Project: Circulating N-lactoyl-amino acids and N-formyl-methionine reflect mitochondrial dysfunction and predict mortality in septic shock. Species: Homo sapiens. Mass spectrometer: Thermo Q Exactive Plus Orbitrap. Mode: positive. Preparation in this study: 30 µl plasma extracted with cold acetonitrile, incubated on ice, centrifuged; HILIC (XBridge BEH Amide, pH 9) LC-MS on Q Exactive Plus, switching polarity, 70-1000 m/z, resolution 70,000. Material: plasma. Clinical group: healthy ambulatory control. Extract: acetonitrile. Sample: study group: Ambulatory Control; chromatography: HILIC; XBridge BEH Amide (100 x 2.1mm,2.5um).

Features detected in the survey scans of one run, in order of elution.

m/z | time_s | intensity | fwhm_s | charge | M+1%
441.034 | 378 | 6.1e5 | 5 | 1 | 25
349.018 | 378 | 5.0e5 | 9 | - | -
185.032 | 378 | 2.7e5 | 8 | - | -
102.091 | 378 | 2.2e5 | 128 | - | -
156.070 | 378 | 1.8e5 | 8 | - | -
261.077 | 378 | 1.7e5 | 6 | - | -
173.129 | 378 | 1.6e5 | 8 | - | -
241.129 | 378 | 1.5e5 | 5 | - | -
209.073 | 378 | 1.4e5 | 8 | - | -
391.284 | 378 | 1.3e5 | 23 | - | -
229.050 | 378 | 9.2e4 | 7 | - | -
247.004 | 378 | 7.3e4 | 8 | - | -
98.060 | 378 | 7.3e4 | 5 | - | -
159.077 | 380 | 1.0e6 | 6 | - | -
148.061 | 380 | 9.4e5 | 6 | - | -
239.064 | 380 | 7.6e5 | 4 | - | -
717.055 | 380 | 7.4e5 | 5 | 1 | 61
353.023 | 380 | 4.9e5 | 5 | - | -
739.037 | 380 | 4.5e5 | 5 | 1 | 56
375.005 | 380 | 3.3e5 | 5 | - | -
120.066 | 380 | 3.1e5 | 8 | - | -
346.009 | 380 | 3.1e5 | 6 | - | -
133.061 | 380 | 2.9e5 | 6 | - | -
285.069 | 380 | 2.7e5 | 5 | - | -
159.113 | 380 | 2.5e5 | 7 | - | -
217.082 | 380 | 2.5e5 | 5 | - | -
189.087 | 380 | 2.4e5 | 5 | - | -
162.076 | 380 | 2.4e5 | 7 | - | -
109.060 | 380 | 2.3e5 | 12 | - | -
106.050 | 380 | 1.9e5 | 8 | - | -
78.765 | 380 | 1.9e5 | 4 | - | -
171.090 | 380 | 1.9e5 | 18 | - | -
214.032 | 380 | 1.8e5 | 5 | - | -
262.081 | 380 | 1.6e5 | 5 | - | -
219.098 | 380 | 1.4e5 | 4 | - | -
263.088 | 380 | 1.3e5 | 6 | - | -
560.079 | 380 | 1.3e5 | 5 | - | -
263.056 | 380 | 1.3e5 | 6 | - | -
396.987 | 380 | 1.3e5 | 5 | - | -
367.991 | 380 | 1.2e5 | 6 | - | -
289.072 | 380 | 1.2e5 | 5 | - | -
259.061 | 380 | 1.1e5 | 6 | - | -
271.090 | 380 | 1.1e5 | 5 | - | -
142.035 | 380 | 8.8e4 | 5 | - | -
124.024 | 380 | 7.8e4 | 4 | - | -
845.000 | 380 | 7.1e4 | 5 | - | -
87.055 | 380 | 7.1e4 | 21 | - | -
144.066 | 380 | 5.8e4 | 5 | - | -
227.064 | 381 | 4.1e5 | 5 | - | -
258.110 | 381 | 3.6e5 | 9 | - | -
165.051 | 381 | 3.1e5 | 8 | - | -
187.071 | 381 | 2.1e5 | 6 | - | -
95.060 | 381 | 2.0e5 | 21 | - | -
324.150 | 381 | 1.6e5 | 7 | - | -
260.074 | 381 | 1.5e5 | 5 | - | -
376.142 | 382 | 9.5e5 | 10 | - | -
131.082 | 382 | 2.0e5 | 21 | - | -
249.119 | 382 | 1.3e5 | 7 | - | -
111.068 | 382 | 6.8e4 | 11 | - | -
194.033 | 383 | 3.4e5 | 17 | - | -
157.074 | 383 | 2.8e5 | 21 | - | -
126.103 | 383 | 9.0e4 | 19 | - | -
96.068 | 383 | 7.1e4 | 18 | - | -
532.215 | 383 | 5.7e4 | 9 | - | -
389.048 | 383 | 5.0e4 | 6 | - | -
235.921 | 383 | 3.6e4 | 7 | - | -
171.169 | 384 | 8.2e5 | 23 | 1 | 8
274.910 | 384 | 6.4e5 | 9 | - | -
162.113 | 384 | 4.5e5 | 22 | 1 | 9
318.900 | 384 | 3.2e5 | 9 | - | -
205.082 | 384 | 2.7e5 | 11 | - | -
340.882 | 384 | 2.5e5 | 9 | - | -
296.918 | 384 | 2.4e5 | 10 | - | -
263.124 | 384 | 1.9e5 | 8 | - | -
85.040 | 384 | 1.7e5 | 28 | - | -
93.045 | 384 | 9.4e4 | 21 | - | -
129.139 | 384 | 8.3e4 | 7 | - | -
446.846 | 384 | 7.7e4 | 9 | - | -
73.076 | 384 | 6.1e4 | 18 | - | -
548.865 | 384 | 5.4e4 | 7 | - | -
524.224 | 384 | 4.4e4 | 9 | - | -
552.810 | 384 | 4.1e4 | 6 | - | -
526.883 | 384 | 4.1e4 | 6 | - | -
592.829 | 384 | 4.1e4 | 6 | - | -
93.022 | 384 | 3.9e4 | 15 | - | -
252.928 | 384 | 3.9e4 | 7 | - | -
632.847 | 384 | 3.4e4 | 6 | - | -
279.056 | 386 | 1.8e5 | 6 | - | -
156.082 | 386 | 1.3e5 | 21 | - | -
380.874 | 386 | 9.7e4 | 9 | - | -
156.086 | 386 | 6.4e4 | 16 | - | -
156.011 | 386 | 4.5e4 | 16 | - | -
349.172 | 386 | 3.4e4 | 5 | - | -
350.021 | 386 | 3.4e4 | 16 | - | -
257.074 | 387 | 5.4e5 | 6 | 1 | 6
392.116 | 387 | 2.1e5 | 16 | - | -
349.111 | 387 | 1.9e5 | 5 | 1 | 19
257.062 | 387 | 1.8e5 | 6 | - | -
337.153 | 387 | 1.6e5 | 10 | - | -
430.162 | 387 | 1.1e5 | 21 | - | -
395.117 | 387 | 1.0e5 | 11 | - | -
191.066 | 387 | 1.0e5 | 7 | - | -
229.130 | 387 | 1.0e5 | 11 | - | -
301.038 | 387 | 9.9e4 | 5 | - | -
81.045 | 387 | 8.9e4 | 22 | - | -
288.004 | 387 | 8.2e4 | 7 | - | -
170.100 | 387 | 7.5e4 | 16 | - | -
279.044 | 387 | 7.3e4 | 6 | - | -
424.864 | 387 | 6.8e4 | 9 | - | -
486.865 | 387 | 6.8e4 | 9 | - | -
232.129 | 387 | 6.7e4 | 5 | - | -
89.042 | 387 | 6.6e4 | 10 | - | -
245.113 | 387 | 6.1e4 | 6 | - | -
291.012 | 387 | 5.2e4 | 12 | - | -
323.020 | 387 | 5.0e4 | 6 | - | -
329.031 | 387 | 5.0e4 | 10 | - | -
157.083 | 387 | 5.0e4 | 17 | - | -
151.070 | 387 | 4.6e4 | 11 | - | -
275.072 | 387 | 4.2e4 | 6 | - | -
462.878 | 387 | 3.9e4 | 6 | - | -
116.107 | 387 | 3.7e4 | 16 | - | -
371.187 | 388 | 2.3e5 | 10 | - | -
359.124 | 388 | 2.2e5 | 16 | 1 | 17
399.128 | 388 | 1.2e5 | 9 | - | -
250.892 | 388 | 8.8e4 | 9 | - | -
82.052 | 388 | 7.0e4 | 21 | - | -
224.095 | 388 | 6.7e4 | 20 | - | -
464.883 | 388 | 5.2e4 | 9 | - | -
374.195 | 388 | 4.7e4 | 9 | - | -
204.087 | 388 | 4.1e4 | 5 | - | -
290.884 | 388 | 3.7e4 | 7 | - | -
169.080 | 388 | 3.6e4 | 10 | - | -
259.140 | 388 | 3.5e4 | 5 | - | -
137.071 | 388 | 3.4e4 | 14 | - | -
368.002 | 389 | 1.2e5 | 7 | - | -
375.098 | 389 | 6.2e4 | 15 | - | -
346.020 | 391 | 4.7e5 | 7 | 1 | 10
124.087 | 391 | 2.8e5 | 23 | - | -
365.203 | 391 | 1.5e5 | 5 | - | -
145.097 | 391 | 1.3e5 | 7 | - | -
371.223 | 391 | 1.2e5 | 5 | - | -
342.017 | 391 | 1.1e5 | 5 | - | -
320.083 | 391 | 9.9e4 | 4 | - | -
363.998 | 391 | 6.8e4 | 6 | - | -
305.125 | 391 | 6.5e4 | 5 | - | -
322.031 | 391 | 3.8e4 | 6 | - | -
320.035 | 392 | 4.6e5 | 7 | - | -
298.101 | 392 | 4.5e5 | 5 | - | -
205.118 | 392 | 4.4e5 | 22 | 1 | 8
111.055 | 392 | 2.0e5 | 18 | - | -
108.056 | 392 | 1.7e5 | 18 | - | -
286.103 | 392 | 1.3e5 | 7 | - | -
253.080 | 392 | 1.2e5 | 5 | - | -
168.096 | 392 | 6.7e4 | 21 | - | -
228.098 | 392 | 5.8e4 | 5 | - | -
311.124 | 392 | 5.4e4 | 7 | - | -
96.044 | 392 | 5.3e4 | 20 | - | -
126.066 | 392 | 5.3e4 | 18 | - | -
89.071 | 392 | 5.1e4 | 17 | - | -
214.090 | 392 | 5.1e4 | 21 | - | -
281.049 | 392 | 4.9e4 | 14 | - | -
122.071 | 392 | 4.9e4 | 21 | - | -
127.087 | 392 | 3.4e4 | 15 | - | -
439.984 | 392 | 3.3e4 | 5 | - | -
84.045 | 393 | 9.2e5 | 22 | 1 | 5
284.870 | 393 | 5.8e5 | 6 | - | -
191.103 | 393 | 4.6e5 | 18 | 1 | 8
382.837 | 393 | 4.5e5 | 4 | - | -
306.852 | 393 | 3.8e5 | 6 | - | -
246.924 | 393 | 3.1e5 | 9 | - | -
183.965 | 393 | 3.1e5 | 5 | - | -
404.819 | 393 | 2.5e5 | 4 | - | -
348.070 | 393 | 2.3e5 | 16 | - | -
305.146 | 393 | 1.9e5 | 5 | - | -
435.017 | 393 | 1.9e5 | 5 | - | -
426.801 | 393 | 1.8e5 | 5 | - | -
132.066 | 393 | 1.6e5 | 6 | - | -
285.119 | 393 | 1.5e5 | 5 | - | -
144.934 | 393 | 1.5e5 | 5 | - | -
231.098 | 393 | 1.5e5 | 6 | - | -
456.998 | 393 | 1.3e5 | 6 | - | -
448.783 | 393 | 1.2e5 | 6 | - | -
257.933 | 393 | 1.2e5 | 5 | - | -
337.143 | 393 | 1.0e5 | 10 | - | -
132.077 | 393 | 1.0e5 | 20 | - | -
413.035 | 393 | 1.0e5 | 5 | - | -
158.913 | 393 | 9.5e4 | 6 | - | -
171.076 | 393 | 9.4e4 | 21 | - | -
100.076 | 393 | 8.9e4 | 22 | - | -
135.096 | 393 | 8.6e4 | 17 | - | -
166.916 | 393 | 8.5e4 | 6 | - | -
375.187 | 393 | 8.0e4 | 6 | - | -
309.129 | 393 | 7.5e4 | 5 | - | -
70.065 | 393 | 7.3e4 | 7 | - | -
115.050 | 393 | 7.3e4 | 21 | - | -
478.980 | 393 | 7.0e4 | 8 | - | -
128.071 | 393 | 6.9e4 | 21 | - | -
134.118 | 393 | 6.7e4 | 18 | - | -
363.224 | 393 | 6.5e4 | 6 | - | -
89.035 | 393 | 5.8e4 | 9 | - | -
300.844 | 393 | 5.7e4 | 5 | - | -
101.035 | 393 | 5.6e4 | 15 | - | -
123.055 | 393 | 5.2e4 | 20 | - | -
144.102 | 393 | 5.0e4 | 18 | - | -
138.066 | 393 | 4.9e4 | 18 | - | -
120.056 | 393 | 4.7e4 | 16 | - | -
120.011 | 393 | 4.6e4 | 16 | - | -
220.887 | 393 | 4.3e4 | 8 | - | -
175.108 | 393 | 4.2e4 | 9 | - | -
194.103 | 393 | 4.0e4 | 17 | - | -
133.097 | 393 | 4.0e4 | 20 | - | -
314.147 | 393 | 3.9e4 | 18 | - | -
154.061 | 393 | 3.9e4 | 20 | - | -
428.847 | 393 | 3.9e4 | 6 | - | -
148.074 | 393 | 3.8e4 | 5 | - | -
310.132 | 393 | 3.6e4 | 8 | - | -
103.050 | 393 | 3.5e4 | 11 | - | -
142.061 | 393 | 3.5e4 | 12 | - | -
155.070 | 393 | 3.4e4 | 12 | - | -
143.118 | 394 | 6.8e5 | 9 | 1 | 8
227.114 | 394 | 5.3e5 | 6 | - | -
204.913 | 394 | 4.1e5 | 9 | - | -
104.071 | 394 | 2.6e5 | 18 | - | -
144.982 | 394 | 2.2e5 | 15 | - | -
241.130 | 394 | 1.8e5 | 7 | - | -
125.071 | 394 | 1.8e5 | 18 | - | -
180.895 | 394 | 1.4e5 | 8 | - | -
346.844 | 394 | 1.3e5 | 6 | - | -
388.855 | 394 | 9.9e4 | 6 | - | -
412.816 | 394 | 7.5e4 | 8 | - | -
99.067 | 394 | 7.0e4 | 16 | - | -
135.081 | 394 | 5.4e4 | 22 | - | -
322.826 | 394 | 4.6e4 | 5 | - | -
87.046 | 394 | 4.0e4 | 16 | - | -
152.071 | 394 | 3.9e4 | 16 | - | -
318.060 | 394 | 3.5e4 | 15 | - | -
392.288 | 394 | 3.5e4 | 12 | - | -
122.081 | 396 | 8.3e5 | 17 | 1 | 5
75.055 | 396 | 3.6e5 | 18 | - | -
270.885 | 396 | 1.9e5 | 9 | - | -
100.112 | 396 | 1.8e5 | 18 | - | -
286.916 | 396 | 1.5e5 | 9 | - | -
310.877 | 396 | 1.3e5 | 9 | - | -
352.888 | 396 | 9.6e4 | 8 | - | -
328.927 | 396 | 6.8e4 | 8 | - | -
376.849 | 396 | 6.6e4 | 8 | - | -
500.962 | 396 | 5.4e4 | 8 | - | -
247.129 | 396 | 4.9e4 | 5 | - | -
368.919 | 396 | 4.1e4 | 8 | - | -
392.880 | 396 | 4.0e4 | 8 | - | -
234.918 | 397 | 4.6e5 | 4 | - | -
136.062 | 397 | 1.3e5 | 17 | - | -
250.949 | 397 | 1.1e5 | 4 | - | -
98.071 | 397 | 6.6e4 | 17 | - | -
180.087 | 397 | 6.0e4 | 20 | - | -
221.077 | 398 | 7.9e4 | 5 | - | -
159.076 | 399 | 8.9e5 | 4 | - | -
129.066 | 399 | 7.3e5 | 4 | - | -
489.115 | 399 | 6.7e5 | 4 | - | -
212.043 | 399 | 1.5e5 | 5 | - | -
143.082 | 400 | 5.2e5 | 13 | - | -
124.037 | 400 | 2.0e5 | 14 | - | -
88.039 | 402 | 9.0e5 | 5 | - | -
146.044 | 402 | 7.6e5 | 6 | - | -
627.127 | 402 | 6.3e5 | 7 | - | -
75.947 | 402 | 4.1e5 | 9 | - | -
73.398 | 402 | 2.9e5 | 3 | - | -
101.071 | 402 | 2.6e5 | 40 | - | -
101.047 | 402 | 2.5e5 | 7 | - | -
75.946 | 402 | 2.0e5 | 9 | - | -
205.082 | 402 | 2.0e5 | 15 | - | -
158.092 | 402 | 1.5e5 | 9 | - | -
73.273 | 403 | 1.1e6 | 7 | - | -
349.055 | 403 | 1.0e6 | 7 | - | -
371.075 | 403 | 1.0e6 | 7 | - | -
498.060 | 403 | 8.2e5 | 3 | - | -
175.031 | 403 | 7.5e5 | 6 | - | -
390.082 | 403 | 6.9e5 | 5 | - | -
339.036 | 403 | 6.6e5 | 7 | - | -
376.064 | 403 | 5.2e5 | 6 | - | -
77.800 | 403 | 5.0e5 | 5 | - | -
328.081 | 403 | 4.5e5 | 7 | - | -
176.055 | 403 | 4.4e5 | 5 | - | -
82.759 | 403 | 4.4e5 | 6 | - | -
83.060 | 403 | 3.8e5 | 26 | - | -
292.761 | 403 | 3.5e5 | 7 | - | -
134.045 | 403 | 2.9e5 | 8 | - | -
77.799 | 403 | 2.4e5 | 7 | - | -
74.060 | 403 | 2.4e5 | 16 | - | -
73.524 | 403 | 2.3e5 | 6 | - | -
102.052 | 403 | 2.1e5 | 7 | - | -
175.071 | 403 | 1.8e5 | 8 | - | -
86.058 | 403 | 1.7e5 | 8 | - | -
217.082 | 403 | 1.5e5 | 16 | - | -
287.055 | 404 | 9.6e5 | 7 | - | -
507.055 | 404 | 8.2e5 | 6 | - | -
307.114 | 404 | 3.8e5 | 8 | - | -
140.002 | 404 | 2.6e5 | 6 | - | -
85.076 | 404 | 2.3e5 | 8 | - | -
683.064 | 405 | 7.3e5 | 7 | - | -
429.012 | 405 | 2.7e5 | 8 | - | -
203.139 | 406 | 3.9e5 | 9 | - | -
78.768 | 406 | 3.6e5 | 14 | - | -
369.001 | 406 | 2.7e5 | 13 | - | -
104.992 | 407 | 5.6e5 | 11 | - | -
393.057 | 407 | 4.6e5 | 9 | - | -
372.101 | 407 | 1.7e5 | 3 | - | -
975.153 | 407 | 1.5e5 | 8 | - | -
229.118 | 407 | 1.1e5 | 12 | - | -
203.103 | 407 | 9.9e4 | 12 | - | -
312.156 | 407 | 9.4e4 | 9 | - | -
629.153 | 408 | 2.8e5 | 7 | 1 | 25
667.100 | 408 | 2.6e5 | 9 | - | -
309.093 | 408 | 1.3e5 | 5 | - | -
338.065 | 408 | 1.1e5 | 9 | - | -
959.190 | 408 | 1.0e5 | 5 | - | -
937.206 | 408 | 7.1e4 | 7 | - | -
258.110 | 408 | 4.3e4 | 13 | - | -
332.057 | 410 | 6.9e5 | 16 | - | -
122.081 | 410 | 6.0e5 | 7 | - | -
315.110 | 410 | 3.5e5 | 8 | - | -
315.121 | 410 | 2.3e5 | 7 | - | -
404.175 | 410 | 1.5e5 | 6 | - | -
337.050 | 410 | 1.4e5 | 14 | - | -
689.082 | 410 | 1.3e5 | 13 | - | -
351.159 | 410 | 1.2e5 | 6 | - | -
651.134 | 410 | 1.0e5 | 8 | - | -
997.136 | 410 | 7.9e4 | 11 | - | -
174.087 | 410 | 7.6e4 | 8 | - | -
178.090 | 410 | 6.4e4 | 18 | - | -
679.054 | 410 | 6.0e4 | 8 | - | -
92.037 | 410 | 4.9e4 | 17 | - | -
173.092 | 410 | 4.4e4 | 45 | - | -
160.080 | 410 | 4.0e4 | 11 | - | -
315.095 | 411 | 9.9e5 | 13 | - | -
349.017 | 411 | 8.5e5 | 25 | - | -
249.108 | 411 | 6.3e5 | 19 | 1 | 15
375.009 | 411 | 5.7e5 | 17 | 1 | 15
351.013 | 411 | 3.6e5 | 17 | 1 | 14
337.143 | 411 | 2.2e5 | 19 | - | -
90.055 | 411 | 1.7e5 | 105 | - | -
276.119 | 411 | 1.7e5 | 13 | - | -
256.300 | 411 | 1.5e5 | 63 | 1 | 16
407.214 | 411 | 1.4e5 | 7 | - | -
277.104 | 411 | 1.3e5 | 6 | - | -
72.081 | 411 | 1.0e5 | 52 | - | -
523.072 | 411 | 1.0e5 | 8 | - | -
182.081 | 411 | 8.7e4 | 14 | - | -
403.084 | 411 | 7.7e4 | 6 | - | -
355.113 | 411 | 7.6e4 | 5 | - | -
711.064 | 411 | 5.2e4 | 16 | - | -
309.129 | 411 | 5.1e4 | 11 | - | -
279.102 | 411 | 5.1e4 | 25 | - | -
99.092 | 411 | 5.0e4 | 9 | - | -
698.029 | 411 | 4.8e4 | 19 | - | -
363.036 | 411 | 4.7e4 | 12 | - | -
673.116 | 411 | 4.4e4 | 5 | - | -
286.104 | 411 | 4.1e4 | 17 | - | -
172.153 | 411 | 4.0e4 | 22 | - | -
110.021 | 411 | 3.7e4 | 6 | - | -
191.103 | 412 | 4.8e5 | 43 | 1 | 10
323.181 | 412 | 3.7e5 | 6 | 1 | 17
80.049 | 412 | 3.3e5 | 15 | 1 | 13
329.201 | 412 | 3.2e5 | 6 | - | -
351.188 | 412 | 2.6e5 | 6 | - | -
93.065 | 412 | 2.4e5 | 51 | - | -
162.113 | 412 | 2.3e5 | 24 | - | -
451.204 | 412 | 2.3e5 | 7 | 1 | 25
451.168 | 412 | 2.3e5 | 5 | - | -
215.016 | 412 | 2.1e5 | 17 | - | -
188.075 | 412 | 1.9e5 | 8 | - | -
396.990 | 412 | 1.7e5 | 18 | - | -
157.061 | 412 | 1.4e5 | 29 | - | -
344.015 | 412 | 1.1e5 | 16 | - | -
133.061 | 412 | 1.0e5 | 50 | - | -
211.069 | 412 | 9.9e4 | 18 | - | -
145.061 | 412 | 9.2e4 | 8 | - | -
348.070 | 412 | 8.0e4 | 27 | - | -
106.050 | 412 | 7.7e4 | 47 | - | -
409.104 | 412 | 7.7e4 | 4 | - | -
457.011 | 412 | 7.2e4 | 17 | - | -
302.020 | 412 | 6.8e4 | 14 | - | -
159.113 | 412 | 6.7e4 | 21 | - | -
152.071 | 412 | 6.6e4 | 498 | - | -
545.054 | 412 | 6.4e4 | 5 | - | -
359.032 | 412 | 4.1e4 | 27 | - | -
263.124 | 412 | 4.1e4 | 21 | - | -
733.046 | 412 | 3.8e4 | 10 | - | -
282.058 | 413 | 9.3e5 | 8 | 1 | 8
177.087 | 413 | 6.4e5 | 50 | - | -
347.018 | 413 | 5.0e5 | 16 | 1 | 14
128.954 | 413 | 4.7e5 | 7 | - | -
346.020 | 413 | 4.6e5 | 22 | - | -
473.149 | 413 | 4.4e5 | 5 | - | -
357.208 | 413 | 2.2e5 | 6 | - | -
198.038 | 413 | 1.1e5 | 19 | - | -
132.102 | 413 | 1.1e5 | 53 | - | -
86.097 | 413 | 1.0e5 | 81 | - | -
351.213 | 413 | 8.7e4 | 5 | - | -
408.180 | 413 | 7.3e4 | 16 | - | -
